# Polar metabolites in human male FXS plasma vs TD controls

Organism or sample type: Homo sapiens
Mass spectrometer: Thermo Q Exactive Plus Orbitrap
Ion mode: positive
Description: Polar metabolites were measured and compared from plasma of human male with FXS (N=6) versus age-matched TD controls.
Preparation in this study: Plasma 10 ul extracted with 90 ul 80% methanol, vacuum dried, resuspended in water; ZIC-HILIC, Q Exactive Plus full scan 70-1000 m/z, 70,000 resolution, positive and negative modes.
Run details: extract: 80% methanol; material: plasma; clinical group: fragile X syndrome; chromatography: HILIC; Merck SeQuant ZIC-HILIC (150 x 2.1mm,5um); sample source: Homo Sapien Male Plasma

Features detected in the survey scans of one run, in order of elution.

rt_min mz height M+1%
12.73 256.983 5.3e4 -
12.73 218.984 5.2e4 -
12.73 91.095 4.7e4 -
12.76 142.948 6.7e4 -
12.76 259.190 4.7e4 -
12.78 203.006 5.4e4 -
12.78 72.045 4.5e4 -
12.83 126.103 2.9e5 -
12.83 170.129 6.3e4 -
12.83 179.990 5.0e4 -
12.85 119.085 8.1e4 -
12.88 134.081 5.7e4 -
12.90 915.470 7.8e4 -
12.90 159.076 6.2e4 -
12.90 156.149 5.9e4 -
12.92 126.102 2.7e5 -
12.92 959.435 1.5e5 -
12.95 959.380 1.4e5 -
12.95 388.341 6.3e4 -
12.95 138.066 4.9e4 -
12.97 175.125 1.6e5 -
12.97 118.065 5.3e4 -
13.00 89.060 4.4e4 -
13.02 158.092 3.1e5 -
13.02 966.494 1.7e5 -
13.02 292.186 1.5e5 -
13.02 966.270 9.1e4 -
13.02 157.108 5.8e4 -
13.02 107.061 5.5e4 -
13.02 140.082 5.2e4 -
13.02 72.045 5.1e4 -
13.04 176.116 4.6e5 -
13.04 219.109 2.3e5 -
13.04 197.101 2.1e5 -
13.04 915.575 1.2e5 -
13.04 88.074 1.1e5 -
13.04 959.215 1.0e5 -
13.04 119.086 9.0e4 -
13.04 180.135 8.4e4 -
13.04 386.206 7.9e4 -
13.04 105.045 5.6e4 -
13.04 870.146 5.0e4 -
13.07 130.097 2.9e5 -
13.07 161.165 5.7e4 -
13.07 119.060 5.1e4 -
13.09 219.083 8.4e4 -
13.09 238.114 7.7e4 -
13.09 105.099 7.3e4 -
13.09 105.106 7.2e4 -
13.09 79.042 6.2e4 -
13.09 123.092 5.8e4 -
13.09 131.129 5.5e4 -
13.12 231.181 3.9e4 -
13.14 959.546 1.0e5 -
13.14 160.181 4.8e4 -
13.14 192.138 4.4e4 -
13.16 126.103 3.1e5 -
13.16 118.090 6.9e4 -
13.19 150.112 5.6e4 -
13.19 229.166 5.6e4 -
13.19 165.102 5.2e4 -
13.19 165.068 4.8e4 -
13.21 966.386 1.2e5 -
13.21 156.991 5.3e4 -
13.21 156.138 5.3e4 -
13.21 165.113 5.2e4 -
13.21 173.128 5.0e4 -
13.21 136.076 4.0e4 -
13.21 112.112 3.8e4 -
13.21 96.064 3.4e4 -
13.29 166.064 6.9e4 -
13.29 225.144 5.4e4 -
13.31 157.028 4.7e4 -
13.33 183.113 6.0e4 -
13.33 220.133 4.5e4 -
13.33 293.098 4.5e4 -
13.33 163.086 4.1e4 -
13.33 122.077 3.7e4 -
13.33 257.967 3.6e4 -
13.36 180.102 3.7e4 -
13.36 365.207 3.6e4 -
13.36 182.092 3.6e4 -
13.38 331.044 5.3e4 -
13.38 199.108 5.2e4 -
13.38 915.522 4.7e4 -
13.38 140.070 4.6e4 -
13.38 186.076 3.4e4 -
13.38 487.890 3.1e4 -
13.41 222.116 9.1e4 -
13.41 127.039 5.2e4 -
13.43 206.025 4.8e4 -
13.43 198.124 3.8e4 -
13.43 313.175 3.7e4 -
13.45 383.217 4.4e4 -
13.45 100.025 3.6e4 -
13.45 123.060 3.2e4 -
13.48 131.082 6.5e4 -
13.48 105.106 4.6e4 -
13.48 233.967 4.0e4 -
13.48 83.050 3.7e4 -
